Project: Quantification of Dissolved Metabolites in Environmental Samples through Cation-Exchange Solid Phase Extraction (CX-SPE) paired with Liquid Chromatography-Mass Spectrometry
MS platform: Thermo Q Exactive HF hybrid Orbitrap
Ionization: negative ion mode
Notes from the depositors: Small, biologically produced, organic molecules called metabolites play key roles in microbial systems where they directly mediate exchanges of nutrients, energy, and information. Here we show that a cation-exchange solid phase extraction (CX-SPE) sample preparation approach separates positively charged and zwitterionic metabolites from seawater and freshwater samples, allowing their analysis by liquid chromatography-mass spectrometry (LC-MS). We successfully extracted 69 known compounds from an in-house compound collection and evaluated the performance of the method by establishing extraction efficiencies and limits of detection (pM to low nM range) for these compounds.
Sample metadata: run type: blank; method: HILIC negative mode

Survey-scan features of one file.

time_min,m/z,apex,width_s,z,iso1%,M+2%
20.01,108.056,1.4e5,89,-,-,-
20.01,205.073,1.2e5,22,-,-,-
20.01,110.024,1.1e5,107,-,-,-
20.01,117.020,1.1e5,18,-,-,-
20.01,147.030,1.1e5,28,-,-,-
20.01,142.040,1.0e5,24,-,-,-
20.01,229.084,7.0e4,6,-,-,-
20.01,176.065,6.4e4,17,-,-,-
20.01,151.070,5.2e4,11,-,-,-
20.01,190.081,5.0e4,40,-,-,-
20.01,123.067,4.9e4,54,-,-,-
20.01,148.062,4.8e4,126,-,-,-
20.01,182.047,4.6e4,27,-,-,-
20.01,146.046,4.6e4,16,-,-,-
20.01,267.100,4.5e4,17,-,-,-
20.01,122.054,4.4e4,25,-,-,-
20.01,187.098,4.2e4,111,-,-,-
20.03,147.019,1.0e5,226,-,-,-
20.06,113.023,4.0e4,24,-,-,-
20.06,170.027,3.7e4,45,-,-,-
20.11,177.078,3.0e5,148,-,-,-
20.11,232.084,7.0e4,55,-,-,-
20.12,111.055,2.7e5,142,-,-,-
20.12,234.100,4.6e4,25,-,-,-
20.12,215.010,3.8e4,30,-,-,-
20.14,115.050,6.2e4,33,-,-,-
20.14,178.933,4.4e4,142,-,-,-
20.14,167.046,4.0e4,42,-,-,-
20.16,139.050,1.5e5,79,-,-,-
20.16,228.070,6.0e4,229,-,-,-
20.16,246.100,5.0e4,20,-,-,-
20.17,89.013,1.7e5,54,-,-,-
20.17,61.116,1.2e5,13,-,-,-
20.17,203.057,8.5e4,10,-,-,-
20.17,242.105,6.0e4,33,-,-,-
20.17,144.020,5.0e4,57,-,-,-
20.17,257.116,4.6e4,19,-,-,-
20.17,194.057,4.5e4,34,-,-,-
20.17,201.089,4.0e4,7,-,-,-
20.19,115.029,7.7e4,35,-,-,-
20.19,118.951,4.5e4,78,-,-,-
20.19,215.057,3.7e4,17,-,-,-
20.21,96.019,4.4e4,53,-,-,-
20.22,61.027,5.1e4,19,-,-,-
20.22,197.083,3.9e4,65,-,-,-
20.22,170.072,3.9e4,23,-,-,-
20.24,101.023,9.8e4,55,-,-,-
20.26,227.068,4.1e4,10,-,-,-
20.27,312.012,6.3e4,52,-,-,-
20.27,61.009,4.4e4,29,-,-,-
20.29,227.078,6.7e4,11,-,-,-
20.30,330.871,9.1e4,177,-,-,-
20.30,223.073,3.8e4,56,-,-,-
20.32,310.878,8.1e4,68,-,-,-
20.32,129.055,7.8e4,128,-,-,-
20.32,360.889,3.9e4,84,-,-,-
20.34,183.067,1.2e5,35,-,-,-
20.34,273.111,3.7e4,10,-,-,-
20.35,133.040,2.1e5,61,-,-,-
20.35,155.036,5.5e4,23,-,-,-
20.35,155.946,4.3e4,95,-,-,-
20.35,210.932,3.7e4,111,-,-,-
20.37,61.001,3.1e5,6,-,-,-
20.37,137.071,4.1e4,13,-,-,-
20.37,119.048,3.9e4,87,-,-,-
20.39,365.869,3.8e4,6,-,-,-
20.40,61.116,1.4e5,18,-,-,-
20.40,139.062,5.7e4,46,-,-,-
20.40,132.039,5.2e4,43,-,-,-
20.40,61.004,4.8e4,28,-,-,-
20.40,171.031,4.0e4,11,-,-,-
20.40,231.100,3.9e4,11,-,-,-
20.42,440.861,8.0e4,58,-,-,-
20.44,182.047,4.0e4,21,-,-,-
20.45,170.047,4.8e4,39,-,-,-
20.47,222.915,6.8e4,111,-,-,-
20.47,506.833,4.9e4,119,-,-,-
20.47,93.028,4.4e4,94,-,-,-
20.47,112.014,4.1e4,29,-,-,-
20.48,96.987,5.0e4,118,-,-,-
20.53,377.983,4.5e4,57,-,-,-
20.55,61.001,1.8e5,9,-,-,-
20.57,61.027,7.0e4,26,-,-,-
20.57,145.040,3.8e4,7,-,-,-
20.58,144.975,1.6e5,375,-,-,-
20.58,124.001,3.7e4,57,-,-,-
20.60,180.926,5.5e4,25,-,-,-
20.60,542.799,3.8e4,39,-,-,-
20.62,201.078,1.7e5,113,-,-,-
20.62,161.083,1.2e5,51,-,-,-
20.62,159.030,9.4e4,30,-,-,-
20.62,156.041,6.4e4,55,-,-,-
20.62,258.922,4.4e4,25,-,-,-
20.62,257.116,4.2e4,5,-,-,-
20.62,215.068,4.1e4,116,-,-,-
20.63,173.957,1.2e5,175,-,-,-
20.63,227.075,5.8e4,29,-,-,-
20.68,119.946,3.7e4,50,-,-,-
20.70,294.904,2.9e5,205,-,-,-
20.70,267.100,4.5e4,61,-,-,-
20.71,268.925,1.3e5,113,-,-,-
20.71,194.940,4.5e4,47,-,-,-
20.73,188.939,3.1e5,361,-,-,-
20.73,158.035,1.1e5,6,-,-,-
20.73,244.906,1.0e5,129,-,-,-
20.73,115.029,9.1e4,5,-,-,-
20.73,370.864,8.6e4,53,-,-,-
20.73,218.105,5.7e4,43,-,-,-
20.73,172.070,5.6e4,25,-,-,-
20.73,146.046,4.5e4,11,-,-,-
20.73,224.094,4.4e4,41,-,-,-
20.73,195.088,3.7e4,20,-,-,-
20.75,253.085,4.2e4,29,-,-,-
20.76,114.935,7.4e4,18,-,-,-
20.78,125.899,6.2e4,31,-,-,-
20.80,134.864,4.4e4,25,-,-,-
20.80,215.010,4.2e4,43,-,-,-
20.81,61.116,7.2e4,5,-,-,-
20.81,172.970,5.3e4,61,-,-,-
20.83,185.046,6.5e4,13,-,-,-
20.83,222.078,4.6e4,8,-,-,-
20.83,88.039,3.8e4,26,-,-,-
20.83,110.939,3.7e4,15,-,-,-
20.85,115.039,1.2e5,193,-,-,-
20.85,132.019,8.0e4,28,-,-,-
20.85,149.054,7.9e4,75,-,-,-
20.85,230.068,5.6e4,23,-,-,-
20.85,170.996,4.9e4,88,-,-,-
20.85,188.046,4.0e4,43,-,-,-
20.86,172.062,2.0e5,148,-,-,-
20.86,140.046,1.7e5,120,-,-,-
20.86,150.030,1.6e5,114,-,-,-
20.86,184.062,1.5e5,114,-,-,-
20.86,191.057,1.4e5,105,-,-,-
20.86,174.067,1.4e5,45,-,-,-
20.86,101.023,1.2e5,69,-,-,-
20.86,164.082,1.1e5,114,-,-,-
20.86,117.020,9.9e4,8,-,-,-
20.86,200.057,9.4e4,46,-,-,-
20.86,199.062,7.8e4,19,-,-,-
20.86,165.041,7.3e4,44,-,-,-
20.86,226.074,6.3e4,7,-,-,-
20.86,131.061,4.7e4,44,-,-,-
20.86,153.066,4.5e4,22,-,-,-
20.86,224.094,4.4e4,42,-,-,-
20.86,187.073,3.9e4,12,-,-,-
20.86,269.116,3.7e4,39,-,-,-
20.86,251.106,3.7e4,8,-,-,-
20.88,189.078,3.0e5,114,-,-,-
20.88,149.046,3.0e5,43,-,-,-
20.88,161.046,2.5e5,112,-,-,-
20.88,110.043,1.7e5,114,-,-,-
20.88,134.071,1.5e5,148,-,-,-
20.88,225.089,1.0e5,45,-,-,-
20.88,92.032,7.9e4,79,-,-,-
20.88,172.051,7.7e4,43,-,-,-
20.88,212.131,6.5e4,45,-,-,-
20.88,152.082,3.8e4,20,-,-,-
20.88,124.059,3.7e4,40,-,-,-
20.89,94.029,1.8e5,136,-,-,-
20.89,165.077,1.2e5,140,-,-,-
20.89,133.059,1.2e5,45,-,-,-
20.89,137.046,9.7e4,53,-,-,-
20.89,122.071,6.0e4,66,-,-,-
20.89,227.070,6.0e4,27,-,-,-
20.89,112.051,4.9e4,39,-,-,-
20.89,123.067,4.4e4,48,-,-,-
20.89,235.084,3.7e4,17,-,-,-
20.91,101.060,1.9e5,313,-,-,-
20.91,109.941,6.4e4,78,-,-,-
20.91,82.960,3.8e4,15,-,-,-
20.93,156.943,7.3e4,113,-,-,-
20.93,61.027,5.8e4,7,-,-,-
20.93,167.046,5.0e4,29,-,-,-
20.94,91.021,1.1e5,155,-,-,-
20.96,120.971,4.3e4,87,-,-,-
20.98,61.116,1.5e5,6,-,-,-
20.98,221.068,4.4e4,61,-,-,-
20.98,227.074,3.7e4,7,-,-,-
20.99,166.062,2.1e5,134,-,-,-
20.99,117.020,1.0e5,6,-,-,-
21.01,154.959,4.1e4,46,-,-,-
21.01,394.851,4.0e4,11,-,-,-
21.02,137.940,1.6e5,103,-,-,-
21.02,208.934,8.5e4,116,-,-,-
21.02,173.035,5.8e4,63,-,-,-
21.02,61.027,5.6e4,41,-,-,-
21.02,118.951,4.4e4,27,-,-,-
21.02,61.010,4.4e4,16,-,-,-
21.04,377.984,4.0e4,14,-,-,-
21.04,149.083,3.9e4,17,-,-,-
21.06,61.115,1.3e5,5,-,-,-
21.07,139.937,3.8e4,35,-,-,-
21.14,365.869,4.1e4,14,-,-,-
21.16,61.116,1.0e5,6,-,-,-
21.16,211.074,6.6e4,24,-,-,-
21.17,96.969,1.4e5,388,-,-,-
21.17,436.835,6.3e4,26,-,-,-
21.21,189.041,5.6e4,52,-,-,-
21.21,131.043,4.5e4,27,-,-,-
21.22,115.075,1.7e5,592,-,-,-
21.22,73.028,1.3e5,124,-,-,-
21.22,232.925,8.6e4,117,-,-,-
21.22,84.990,4.9e4,23,-,-,-
21.25,257.116,3.9e4,29,-,-,-
21.29,111.055,3.3e5,42,-,-,-
21.29,138.066,3.1e5,114,-,-,-
21.29,111.019,2.9e5,47,-,-,-
21.29,113.035,2.2e5,88,-,-,-
21.29,61.001,2.1e5,10,-,-,-
21.29,139.050,1.9e5,65,-,-,-
21.29,100.039,1.8e5,51,-,-,-
21.29,127.050,1.8e5,51,-,-,-
21.29,123.019,1.8e5,94,-,-,-
21.29,98.035,1.6e5,46,-,-,-
21.29,138.030,1.5e5,53,-,-,-
21.29,94.004,1.5e5,28,-,-,-
21.29,129.030,1.5e5,67,-,-,-
21.29,104.024,1.4e5,27,-,-,-
21.29,151.051,1.1e5,52,-,-,-
21.29,115.014,9.7e4,11,-,-,-
21.29,126.030,9.3e4,47,-,-,-
21.29,87.019,8.7e4,106,-,-,-
21.29,168.077,7.4e4,26,-,-,-
21.29,94.040,7.4e4,23,-,-,-
21.29,61.998,7.4e4,15,-,-,-
21.29,157.011,7.0e4,30,-,-,-
21.29,95.060,6.9e4,114,-,-,-
21.29,122.024,6.1e4,18,-,-,-
21.29,195.052,5.5e4,21,-,-,-
21.29,93.020,5.2e4,19,-,-,-
21.29,102.019,5.1e4,22,-,-,-
21.29,234.100,4.6e4,44,-,-,-
21.30,93.033,1.8e5,109,-,-,-
21.30,84.044,5.1e4,12,-,-,-
21.30,206.163,4.2e4,33,-,-,-
21.32,61.116,1.3e5,9,-,-,-
21.32,61.017,1.2e5,6,-,-,-
21.32,158.072,8.2e4,51,-,-,-
21.32,227.058,7.0e4,263,-,-,-
21.32,182.047,5.0e4,47,-,-,-
21.33,117.045,7.0e4,51,-,-,-
21.33,61.027,6.1e4,12,-,-,-
21.33,108.044,5.3e4,49,-,-,-
21.35,78.958,5.4e4,71,-,-,-
21.37,188.094,6.2e4,17,-,-,-
21.37,93.045,6.1e4,44,-,-,-
21.37,164.065,5.9e4,20,-,-,-
21.37,164.057,5.6e4,17,-,-,-
21.37,157.086,4.0e4,97,-,-,-
21.37,187.098,4.0e4,57,-,-,-
21.38,119.024,2.6e5,115,-,-,-
21.38,144.056,2.4e5,149,-,-,-
21.38,116.024,2.3e5,106,-,-,-
21.38,190.073,1.9e5,148,-,-,-
21.38,119.060,1.2e5,148,-,-,-
21.38,176.046,9.9e4,44,-,-,-
21.38,200.094,9.9e4,20,-,-,-
21.38,84.027,9.5e4,75,-,-,-
21.38,99.055,9.0e4,115,-,-,-
21.38,169.051,8.4e4,28,-,-,-
21.38,227.067,7.7e4,12,-,-,-
21.38,212.132,7.1e4,15,-,-,-
21.38,217.073,7.1e4,27,-,-,-
21.38,123.038,5.7e4,24,-,-,-
21.38,181.073,5.2e4,128,-,-,-
21.38,144.020,4.9e4,18,-,-,-
21.38,174.042,4.7e4,45,-,-,-
21.38,176.065,4.6e4,25,-,-,-
21.38,110.071,4.4e4,25,-,-,-
21.38,151.070,4.3e4,15,-,-,-
21.38,238.109,3.8e4,16,-,-,-
21.40,152.046,2.1e5,109,-,-,-
21.40,135.030,1.2e5,47,-,-,-
21.40,176.057,7.5e4,26,-,-,-
21.40,218.068,6.4e4,53,-,-,-
21.40,188.082,4.1e4,32,-,-,-
21.40,202.953,3.9e4,19,-,-,-
21.42,114.935,1.0e5,16,-,-,-
21.42,204.089,8.7e4,29,-,-,-
21.42,116.034,6.2e4,42,-,-,-
21.42,244.084,6.0e4,43,-,-,-
21.42,259.095,3.7e4,61,-,-,-
21.43,160.051,2.4e5,112,-,-,-
21.43,220.084,6.2e4,23,-,-,-
21.43,170.027,4.3e4,14,-,-,-
21.43,258.100,4.0e4,13,-,-,-
21.45,90.970,2.9e5,115,-,-,-
21.45,173.083,1.6e5,148,-,-,-
21.45,228.089,1.3e5,26,-,-,-
21.45,160.062,1.1e5,46,-,-,-
21.45,151.062,1.1e5,50,-,-,-
21.45,180.077,8.2e4,25,-,-,-
21.45,176.082,8.0e4,22,-,-,-
21.45,153.030,7.6e4,25,-,-,-
21.45,246.100,6.1e4,46,-,-,-
21.45,143.071,5.7e4,47,-,-,-
21.45,416.843,5.6e4,71,-,-,-
21.45,239.105,5.3e4,23,-,-,-
21.47,187.062,2.6e5,147,-,-,-
21.47,137.035,2.4e5,135,-,-,-
21.47,146.035,2.3e5,114,-,-,-
21.47,202.073,2.2e5,113,-,-,-
21.47,164.046,2.1e5,59,-,-,-
21.47,140.046,2.1e5,18,-,-,-
21.47,198.078,1.8e5,147,-,-,-
21.47,108.056,1.7e5,46,-,-,-
21.47,216.089,1.7e5,46,-,-,-
21.47,193.073,1.5e5,53,-,-,-
21.47,84.019,1.4e5,66,-,-,-
21.47,117.020,1.3e5,9,-,-,-
21.47,108.039,1.3e5,132,-,-,-
21.47,154.061,1.2e5,43,-,-,-
21.47,158.046,1.0e5,50,-,-,-
21.47,112.039,1.0e5,71,-,-,-
21.47,149.035,7.6e4,44,-,-,-
21.47,123.030,7.6e4,43,-,-,-
21.47,155.045,7.2e4,23,-,-,-
21.47,162.078,7.1e4,19,-,-,-
21.47,219.089,7.1e4,46,-,-,-
21.47,168.041,7.0e4,13,-,-,-
21.47,190.062,6.7e4,15,-,-,-
21.47,207.088,6.6e4,28,-,-,-
21.47,96.019,5.6e4,25,-,-,-
21.47,126.019,5.3e4,18,-,-,-
21.47,146.046,4.9e4,11,-,-,-
21.48,178.062,1.4e5,52,-,-,-
21.48,125.071,6.5e4,51,-,-,-
21.48,206.068,5.7e4,26,-,-,-
21.48,178.073,4.9e4,45,-,-,-
21.48,209.068,4.5e4,23,-,-,-
21.48,124.039,4.2e4,71,-,-,-
21.48,92.013,4.0e4,59,-,-,-
21.48,231.089,3.8e4,9,-,-,-
21.50,173.046,2.4e5,114,-,-,-
21.50,214.081,2.0e5,16,-,-,-
21.50,61.116,1.5e5,4,-,-,-
21.50,179.057,1.4e5,45,-,-,-
21.50,101.035,1.0e5,129,-,-,-
21.50,177.041,9.1e4,26,-,-,-
21.50,128.034,8.7e4,117,-,-,-
21.50,141.066,7.7e4,46,-,-,-
21.50,180.041,6.2e4,26,-,-,-
21.50,102.055,6.1e4,4,-,-,-
21.50,240.089,5.9e4,23,-,-,-
21.50,148.062,5.5e4,27,-,-,-
21.50,328.880,4.7e4,86,-,-,-
21.50,88.039,3.7e4,17,-,-,-
21.51,135.019,1.0e5,43,-,-,-
21.51,162.030,9.5e4,53,-,-,-
21.51,141.030,9.4e4,22,-,-,-
21.51,182.057,5.8e4,54,-,-,-
21.51,119.035,5.7e4,13,-,-,-
21.51,111.008,5.1e4,65,-,-,-
21.53,72.992,2.0e5,4,-,-,-
